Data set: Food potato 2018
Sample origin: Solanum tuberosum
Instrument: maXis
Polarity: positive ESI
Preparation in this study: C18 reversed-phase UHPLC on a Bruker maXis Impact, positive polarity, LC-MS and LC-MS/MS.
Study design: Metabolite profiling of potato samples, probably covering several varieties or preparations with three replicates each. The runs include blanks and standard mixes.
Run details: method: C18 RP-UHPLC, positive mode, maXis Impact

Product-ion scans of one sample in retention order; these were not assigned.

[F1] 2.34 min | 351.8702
117.034,0.04 135.044,0.17 145.028,0.12 163.038,1.00 164.041,0.04

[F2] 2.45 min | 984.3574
125.058,0.09 142.085,0.39 160.096,1.00 161.099,0.07 177.054,1.00 178.058,0.09 304.138,0.04 321.096,0.09 322.149,0.36 323.152,0.07
339.107,0.33 340.110,0.05 501.161,0.08 984.356,0.31

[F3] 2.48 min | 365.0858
120.080,0.18 129.102,0.11 157.050,0.04 163.037,0.03 165.017,0.24 167.033,1.00 168.035,0.08 222.114,0.03 240.137,0.04 245.044,0.04
273.037,0.05 287.049,0.04 288.061,0.22 315.050,0.04

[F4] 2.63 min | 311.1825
84.079,0.06 86.096,0.04 117.032,0.08 120.079,0.13 129.101,0.08 135.042,0.25 145.027,0.21 163.037,1.00 164.042,0.07 175.116,0.04
262.139,0.03

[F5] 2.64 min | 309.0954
117.031,0.08 120.079,0.11 129.103,0.05 135.043,0.29 145.027,0.23 163.038,1.00 164.041,0.06

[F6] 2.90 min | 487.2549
110.069,0.03 129.100,0.04 136.073,0.06 147.042,1.00 148.045,0.07 156.074,0.07 173.126,0.14 200.101,0.03 201.120,0.04 293.099,0.28

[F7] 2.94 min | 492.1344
111.042,0.03 129.099,0.04 147.042,1.00 148.044,0.09 213.088,0.03 293.099,0.28 294.102,0.05

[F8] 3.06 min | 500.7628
86.095,0.12 129.099,0.09 130.063,0.07 145.025,0.16 157.130,0.11 159.089,0.41 163.035,0.09 170.058,0.11 175.115,0.07 177.051,1.00
178.055,0.06 303.046,0.13 317.061,0.11 323.106,0.24

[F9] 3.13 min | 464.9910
86.094,0.08 110.070,0.14 120.079,0.22 129.100,0.15 136.073,0.18 145.026,0.13 147.041,0.39 173.125,0.08 177.052,0.50 201.118,0.08
317.061,1.00 318.067,0.12 425.209,0.10 446.727,0.17

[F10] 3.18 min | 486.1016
70.063,0.12 110.069,0.09 129.099,0.34 136.070,0.13 147.038,0.14 157.093,0.12 169.130,0.52 183.144,0.11 189.084,0.09 197.124,0.23
226.151,0.37 317.060,1.00 318.062,0.23 328.217,0.23

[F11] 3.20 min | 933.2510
317.060,1.00 318.063,0.20 319.065,0.03 479.110,0.20 480.114,0.05 771.200,0.19 772.204,0.08 933.251,0.13

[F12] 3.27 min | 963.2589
293.096,0.03 317.059,1.00 318.062,0.16 479.109,0.19 480.112,0.05 801.209,0.16 802.213,0.07 963.260,0.11

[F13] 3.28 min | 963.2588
147.040,0.05 293.095,0.04 317.059,1.00 318.062,0.16 479.109,0.16 480.113,0.04 801.208,0.13 802.213,0.06 963.257,0.09

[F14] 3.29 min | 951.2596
147.040,0.27 167.030,0.11 209.039,0.20 293.096,0.24 317.059,0.15 331.074,1.00 332.078,0.28 335.069,0.33 493.124,0.14 494.127,0.09
785.214,0.09 786.216,0.10 947.257,0.06 948.268,0.08

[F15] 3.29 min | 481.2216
86.094,0.25 120.078,0.31 129.097,0.33 136.072,0.36 145.026,0.17 147.039,0.11 156.099,0.10 166.082,0.47 177.050,0.40 201.119,0.85
229.114,0.14 253.110,0.17 317.058,1.00 318.059,0.22

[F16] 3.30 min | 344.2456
72.079,0.23 86.094,1.00 87.098,0.05 132.098,0.09 185.110,0.10 185.159,0.90 186.163,0.07 213.153,0.08 231.165,0.16

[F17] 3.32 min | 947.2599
331.073,1.00 332.076,0.18 493.122,0.19 494.126,0.05 785.210,0.18 786.214,0.08 947.260,0.13

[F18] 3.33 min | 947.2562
331.072,1.00 332.075,0.18 493.121,0.16 494.124,0.04 785.208,0.15 786.212,0.06 947.257,0.10

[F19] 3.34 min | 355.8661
84.078,0.42 86.094,0.09 113.067,0.26 119.044,0.06 129.098,1.00 136.071,0.47 139.080,0.06 141.099,0.05 147.041,0.06 163.033,0.11
223.070,0.06 224.168,0.05 226.111,0.05 243.139,0.05

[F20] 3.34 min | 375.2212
84.078,0.17 86.094,0.13 127.082,0.19 129.098,1.00 130.100,0.09 136.071,0.53 141.097,0.22 146.055,0.21 152.065,0.11 169.092,0.13
186.118,0.26 273.115,0.15 292.157,0.12 373.271,0.09

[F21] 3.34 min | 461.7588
84.078,0.20 86.094,0.26 110.068,0.32 120.077,1.00 129.098,0.60 130.081,0.19 143.114,0.14 147.108,0.12 187.102,0.23 207.107,0.31
251.143,0.13 266.154,0.27 294.172,0.14 301.062,0.14

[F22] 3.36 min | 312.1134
89.036,0.04 117.029,0.26 134.032,0.03 145.023,1.00 146.027,0.08 149.054,0.24 177.049,0.94 178.052,0.08

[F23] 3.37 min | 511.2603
84.078,0.33 86.094,0.29 120.076,0.32 129.097,1.00 130.044,0.44 147.071,0.41 201.117,0.30 207.106,0.21 313.142,0.19 326.161,0.35
341.135,0.31 358.161,0.65 455.212,0.28 491.246,0.20

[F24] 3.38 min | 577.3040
86.093,0.17 120.076,0.20 129.098,1.00 130.045,0.28 147.071,0.39 185.159,0.41 187.101,0.23 276.162,0.21 326.162,0.27 358.161,0.25
491.247,0.19 502.283,0.17 570.308,0.82 571.310,0.26

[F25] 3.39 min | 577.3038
84.078,0.17 86.093,0.19 120.076,0.18 129.097,1.00 130.045,0.25 147.071,0.34 185.158,0.36 187.101,0.23 276.162,0.19 326.162,0.25
358.161,0.23 491.246,0.17 570.307,0.70 571.310,0.22

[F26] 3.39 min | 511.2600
84.078,0.37 86.093,0.34 120.076,0.32 129.097,1.00 130.045,0.31 147.071,0.50 183.143,0.22 201.118,0.29 207.106,0.26 244.121,0.21
326.160,0.32 341.134,0.30 358.161,0.63 455.211,0.29

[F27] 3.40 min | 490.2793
70.063,0.21 126.051,0.27 129.097,0.72 144.061,0.18 169.128,0.54 171.070,0.31 183.143,0.82 189.081,0.40 197.122,0.54 211.137,0.28
226.148,1.00 296.115,0.19 328.212,0.93 331.072,0.22

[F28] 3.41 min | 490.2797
70.063,0.20 86.093,0.18 126.051,0.35 129.097,0.69 169.128,0.73 171.070,0.27 183.142,0.72 189.080,0.29 197.122,0.44 211.137,0.20
226.148,1.00 231.162,0.19 328.213,0.71 331.072,0.39

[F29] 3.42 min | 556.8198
86.093,0.42 120.077,0.63 129.097,1.00 136.071,0.25 183.108,0.33 185.158,0.71 187.063,0.24 191.111,0.67 200.132,0.53 219.106,0.27
229.111,0.24 245.068,0.45 301.104,0.37 367.186,0.27

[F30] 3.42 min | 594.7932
70.063,0.07 86.093,0.06 120.077,0.11 129.097,0.11 136.072,0.06 183.143,0.07 226.113,0.05 287.045,1.00 288.049,0.17 450.252,0.06
486.239,0.21 486.742,0.09 539.242,0.13 594.793,0.16

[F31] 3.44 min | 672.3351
86.093,0.59 120.076,0.31 129.097,0.75 136.069,0.33 147.037,0.25 159.071,0.29 215.132,1.00 216.091,0.34 243.126,0.73 246.170,0.22
276.160,0.30 299.124,0.41 317.055,0.23 317.134,0.41

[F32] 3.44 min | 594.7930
86.095,0.04 120.075,0.04 129.097,0.09 287.045,1.00 288.049,0.14 486.238,0.06 539.237,0.03 594.797,0.05

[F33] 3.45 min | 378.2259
72.078,0.17 86.094,0.53 104.049,0.15 110.067,0.66 120.076,1.00 129.096,0.15 166.079,0.31 172.109,0.17 176.112,0.16 185.158,0.68
217.128,0.25 219.137,0.14 231.114,0.19 279.159,0.13

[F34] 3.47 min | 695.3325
129.097,0.50 130.045,0.27 147.071,0.56 183.143,0.63 185.050,0.22 202.075,0.24 211.137,0.21 230.069,0.85 326.160,1.00 327.119,0.34
502.283,0.21 580.800,0.52 581.302,0.35 590.310,0.18

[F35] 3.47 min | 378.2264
84.077,0.12 86.093,0.45 104.050,0.14 110.067,1.00 111.070,0.11 120.076,0.40 129.097,0.16 146.057,0.11 166.081,0.21 176.112,0.17
185.158,0.60 231.119,0.23 265.146,0.11 275.115,0.12

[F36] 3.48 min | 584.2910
86.093,0.35 120.075,0.22 129.097,1.00 130.044,0.31 136.070,0.25 147.070,0.31 185.158,0.82 199.100,0.31 201.116,0.36 213.152,0.30
227.095,0.35 326.161,0.37 570.307,0.74 571.309,0.25

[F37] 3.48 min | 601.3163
84.078,0.18 86.094,0.25 120.076,0.21 129.097,1.00 130.045,0.24 136.071,0.40 147.071,0.21 157.127,0.22 183.144,0.21 185.120,0.28
199.101,0.18 227.095,0.16 276.162,0.16 326.157,0.19

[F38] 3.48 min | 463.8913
86.094,0.43 120.076,0.73 129.097,1.00 130.082,0.34 147.107,0.66 185.160,0.37 201.116,0.85 207.105,0.71 229.110,0.43 294.171,0.40
313.138,0.32 326.162,0.33 358.163,0.36 381.200,0.56

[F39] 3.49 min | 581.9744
84.078,0.16 86.093,0.28 120.076,0.16 129.097,1.00 130.045,0.24 147.071,0.37 185.158,0.37 201.116,0.29 276.161,0.21 326.161,0.27
358.161,0.23 491.246,0.20 570.306,0.76 571.309,0.24

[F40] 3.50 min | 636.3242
86.093,0.31 120.075,0.25 129.097,1.00 130.045,0.27 147.071,0.45 183.144,0.22 201.116,0.32 229.110,0.23 276.163,0.20 326.161,0.36
415.728,0.21 491.244,0.26 502.281,0.20 570.304,0.25

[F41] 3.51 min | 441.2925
72.078,0.03 86.093,0.25 116.066,0.37 185.158,1.00 186.161,0.12 213.152,0.58 214.155,0.07 229.147,0.27 230.149,0.03

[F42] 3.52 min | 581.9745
84.078,0.16 86.093,0.28 120.076,0.17 129.097,1.00 130.045,0.24 147.071,0.34 185.158,0.34 201.116,0.27 276.161,0.18 326.161,0.26
358.161,0.24 491.246,0.17 570.307,0.67 571.309,0.20

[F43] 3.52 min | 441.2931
72.078,0.04 86.093,0.29 116.066,0.40 117.069,0.03 185.158,1.00 186.161,0.11 213.152,0.56 214.155,0.08 229.146,0.27 230.150,0.03

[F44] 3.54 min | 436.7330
72.079,0.03 84.077,0.03 86.093,0.39 116.065,0.39 129.097,0.13 136.071,0.05 185.158,1.00 201.117,0.03 213.153,0.52 229.146,0.25
269.114,0.06 286.141,0.05

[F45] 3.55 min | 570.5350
84.078,0.08 86.093,0.09 102.050,0.08 120.076,0.08 129.097,0.18 133.056,0.09 136.070,1.00 137.074,0.12 147.108,0.11 156.097,0.07
183.107,0.11 201.116,0.36 227.057,0.07 229.111,0.06

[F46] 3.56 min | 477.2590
86.093,0.16 101.068,0.08 104.050,0.14 120.076,0.09 129.097,0.19 147.038,0.19 157.091,0.83 158.093,0.11 205.093,1.00 206.098,0.08
217.131,0.13 233.088,0.40 245.177,0.20 317.058,0.07

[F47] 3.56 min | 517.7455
86.094,0.10 110.068,0.08 120.077,0.09 129.097,0.11 136.071,0.09 147.039,0.09 159.084,0.05 163.033,0.28 166.081,0.07 167.028,1.00
168.031,0.08 183.142,0.05 201.116,0.04 357.051,0.05

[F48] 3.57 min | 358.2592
86.093,1.00 129.097,0.04 132.095,0.07 163.031,0.03 199.173,0.42 200.177,0.04 245.178,0.17

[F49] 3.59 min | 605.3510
86.094,0.23 120.076,0.24 129.098,1.00 130.045,0.20 147.071,0.37 157.127,0.45 183.141,0.20 185.122,0.42 201.116,0.26 276.162,0.19
326.162,0.18 358.164,0.17 502.278,0.18 527.305,0.16

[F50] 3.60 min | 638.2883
123.039,0.04 165.049,0.04 222.105,1.00 223.108,0.14 236.121,0.10 293.177,0.85 294.180,0.17 456.236,0.88 457.231,0.34 458.230,0.07
474.246,0.89 475.249,0.27 476.252,0.04 638.288,0.37

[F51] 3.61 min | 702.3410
129.098,0.38 130.045,0.18 147.071,0.52 183.143,0.52 185.050,0.22 202.076,0.18 230.069,0.78 246.136,0.20 326.161,1.00 327.120,0.37
327.163,0.19 555.224,0.18 587.810,0.51 588.311,0.37

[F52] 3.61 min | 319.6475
123.039,1.00 124.043,0.07 137.057,0.04 165.050,0.11 221.121,0.04 222.105,0.34 236.120,0.05 293.175,0.05

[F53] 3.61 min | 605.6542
84.079,0.23 86.093,0.30 120.076,0.29 129.097,1.00 130.045,0.30 136.072,0.17 147.070,0.22 157.127,0.47 185.124,0.35 200.133,0.15
201.116,0.26 229.109,0.15 276.159,0.16 491.247,0.17

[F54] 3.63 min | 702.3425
129.098,0.62 130.047,0.21 147.071,0.41 183.143,0.59 185.049,0.19 211.139,0.19 230.070,0.88 326.163,1.00 327.120,0.37 327.168,0.22
491.246,0.17 502.284,0.20 587.812,0.43 588.313,0.33

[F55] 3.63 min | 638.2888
129.097,0.18 222.105,1.00 223.109,0.17 293.176,0.77 294.180,0.13 396.218,0.86 396.719,0.36 397.223,0.11 456.236,0.94 457.232,0.38
458.234,0.11 474.245,0.98 475.249,0.30 638.290,0.37

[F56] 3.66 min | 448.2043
105.066,0.10 107.082,0.10 121.061,0.09 125.056,0.15 145.096,0.24 159.111,0.12 163.106,1.00 164.110,0.10 173.091,0.22 187.107,0.24
191.099,0.18 205.117,0.15 215.100,0.23 233.109,0.18

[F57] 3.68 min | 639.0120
86.094,0.38 120.077,0.21 129.097,1.00 130.045,0.23 147.071,0.36 157.128,0.43 185.123,0.71 187.101,0.17 222.109,0.18 298.204,0.29
326.161,0.19 474.247,0.33 475.252,0.17 491.248,0.18

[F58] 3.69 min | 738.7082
86.094,0.07 129.098,0.15 169.128,0.11 183.144,0.12 197.121,0.08 300.110,0.16 371.145,0.12 425.229,0.13 454.182,0.07 472.194,0.14
472.275,1.00 473.278,0.24 704.016,0.08 704.355,0.08

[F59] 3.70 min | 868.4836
185.160,0.17 213.153,0.27 227.096,0.19 326.162,0.10 326.235,0.07 701.815,0.16 702.314,0.30 702.815,0.20 758.855,0.13 759.355,0.08
864.928,0.10 865.431,0.11 866.467,0.84 868.482,1.00

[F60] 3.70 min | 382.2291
84.039,0.12 84.079,0.09 102.052,0.08 104.049,0.13 110.067,1.00 111.071,0.10 120.077,0.27 129.098,0.17 176.112,0.23 202.103,0.12
223.148,0.07 231.116,0.31 247.122,0.13 275.119,0.20

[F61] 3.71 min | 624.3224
86.094,0.07 120.077,0.21 129.098,0.14 166.081,0.41 185.159,0.20 187.102,0.13 207.107,0.09 253.111,0.36 326.162,0.21 358.162,0.08
448.236,0.13 539.992,0.11 570.310,0.19 622.012,1.00

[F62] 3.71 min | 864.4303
185.159,0.48 199.102,0.15 213.153,0.92 227.096,0.46 326.162,0.29 326.235,0.17 556.307,0.20 701.814,1.00 702.315,0.79 702.818,0.26
758.355,0.35 758.858,0.31 759.360,0.18 864.428,0.33

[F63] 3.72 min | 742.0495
129.098,0.19 185.086,0.10 197.123,0.11 300.110,0.12 371.148,0.13 425.225,0.12 454.178,0.10 472.187,0.10 472.277,1.00 473.277,0.29
704.355,0.11 738.426,0.09 739.426,0.08 742.052,0.22

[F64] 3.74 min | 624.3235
120.077,0.03 166.081,0.06 253.112,0.05 326.161,0.03 477.977,0.05 539.992,0.13 558.002,0.05 622.013,1.00

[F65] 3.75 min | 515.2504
86.093,0.32 110.067,0.54 120.077,1.00 129.098,0.23 193.103,0.44 226.113,0.29 269.099,0.82 308.109,0.22 338.122,0.31 356.129,0.56
398.329,0.34 451.204,0.47 469.211,0.78 470.214,0.27

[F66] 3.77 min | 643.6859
86.094,0.43 120.078,0.17 129.098,1.00 130.046,0.24 147.072,0.43 157.129,0.53 185.123,0.69 201.118,0.24 276.163,0.19 298.204,0.36
326.162,0.23 358.162,0.16 491.250,0.20 502.286,0.19

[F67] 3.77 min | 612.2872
70.062,0.08 84.079,0.10 86.094,0.12 120.076,0.13 129.098,0.20 136.072,0.13 227.169,0.07 228.125,0.09 230.072,0.09 263.132,1.00
264.135,0.14 325.099,0.18 351.078,0.12 449.073,0.13

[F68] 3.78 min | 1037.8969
159.087,0.14 221.097,0.45 249.091,0.65 250.094,0.10 320.127,0.22 435.152,0.67 436.155,0.14 1018.891,0.09 1019.139,0.09 1019.390,0.08
1033.390,0.10 1033.643,0.10 1033.894,0.08 1037.898,1.00

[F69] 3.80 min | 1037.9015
110.068,0.13 120.078,0.12 159.088,0.23 175.104,0.13 221.098,0.64 249.093,1.00 250.096,0.15 320.128,0.32 435.153,0.97 435.213,0.09
436.155,0.23 1019.147,0.09 1033.146,0.09 1037.901,0.84

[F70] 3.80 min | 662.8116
86.094,0.06 120.077,0.15 129.098,0.21 136.072,0.17 159.088,0.08 166.083,0.10 173.125,0.34 201.121,0.10 230.072,0.06 253.113,0.07
263.133,1.00 264.137,0.12 359.112,0.10 602.227,0.07

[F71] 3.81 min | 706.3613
127.035,0.26 129.099,0.17 136.071,0.15 145.046,0.94 163.058,0.40 163.144,0.29 181.154,0.39 182.076,0.14 199.164,1.00 200.169,0.15
325.104,0.15 362.227,0.15 692.837,0.25 693.338,0.20

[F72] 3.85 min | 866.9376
120.078,0.20 130.047,0.23 147.074,1.00 246.140,0.81 260.102,0.26 326.169,0.17 374.198,0.20 570.314,0.25 593.265,0.16 739.333,0.18
744.370,0.27 744.872,0.16 864.460,0.20 866.939,0.59

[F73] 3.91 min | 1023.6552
120.077,0.13 129.099,0.22 136.073,0.22 159.089,0.24 183.144,0.14 221.098,0.63 226.151,0.18 249.095,1.00 320.130,0.31 435.154,0.71
436.158,0.23 1019.145,0.16 1019.392,0.13 1023.656,0.86

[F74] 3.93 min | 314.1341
91.051,0.04 93.068,0.06 103.052,0.09 117.031,0.16 121.062,0.70 122.065,0.04 145.025,0.81 146.029,0.07 149.057,0.17 177.051,1.00
178.056,0.07 314.133,0.04

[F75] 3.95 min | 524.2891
85.026,0.09 120.078,0.04 127.035,0.03 129.051,0.08 129.099,0.06 145.047,0.07 147.061,0.07 163.057,0.04 315.131,0.03 383.329,0.03
398.336,1.00 399.338,0.30 400.351,0.06 453.737,0.03

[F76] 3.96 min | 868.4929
114.089,0.01 129.051,0.01 147.062,0.01 253.190,0.02 254.194,0.01 271.201,0.01 414.330,0.01 850.483,0.01 851.488,0.01 866.477,0.10
868.493,1.00

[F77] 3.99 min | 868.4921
129.051,0.02 147.061,0.01 253.189,0.02 850.484,0.01 866.476,0.26 868.492,1.00

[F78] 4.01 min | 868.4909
866.475,0.06 868.492,1.00

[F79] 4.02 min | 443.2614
85.026,0.05 129.051,0.04 398.334,1.00 399.338,0.31 400.341,0.05

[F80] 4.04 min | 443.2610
85.027,0.05 129.051,0.05 398.334,1.00 399.337,0.31 400.342,0.05

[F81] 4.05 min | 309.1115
71.049,0.08 83.047,0.10 85.026,1.00 97.030,0.08 98.974,0.07 101.057,0.07 109.026,0.06 111.039,0.07 127.035,0.11 128.986,0.07
129.051,0.47 145.042,0.06 147.062,0.23 219.009,0.06

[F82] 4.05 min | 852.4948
850.480,0.02 852.497,1.00

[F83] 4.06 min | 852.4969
850.483,0.01 852.498,1.00

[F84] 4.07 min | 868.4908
866.479,0.01 868.491,1.00

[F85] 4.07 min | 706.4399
706.441,1.00

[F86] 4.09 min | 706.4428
263.135,0.01 704.433,0.01 706.442,1.00

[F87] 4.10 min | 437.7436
71.048,0.04 85.026,0.13 98.094,0.06 111.042,0.04 129.050,0.08 147.063,0.04 183.170,0.04 398.336,1.00 399.338,0.31 400.343,0.08
437.742,0.09

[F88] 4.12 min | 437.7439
71.048,0.07 85.027,0.14 129.052,0.09 147.060,0.06 165.159,0.06 183.171,0.13 189.163,0.06 207.174,0.04 243.191,0.05 398.335,1.00
399.341,0.37 400.349,0.05 401.342,0.04 437.740,0.13

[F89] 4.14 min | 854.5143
852.500,1.00 854.514,0.91

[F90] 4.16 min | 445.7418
85.026,0.05 110.070,0.04 129.051,0.08 136.072,0.08 147.064,0.05 398.337,1.00 399.337,0.31 400.344,0.07 445.739,0.33

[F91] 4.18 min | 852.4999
850.483,0.03 852.500,1.00
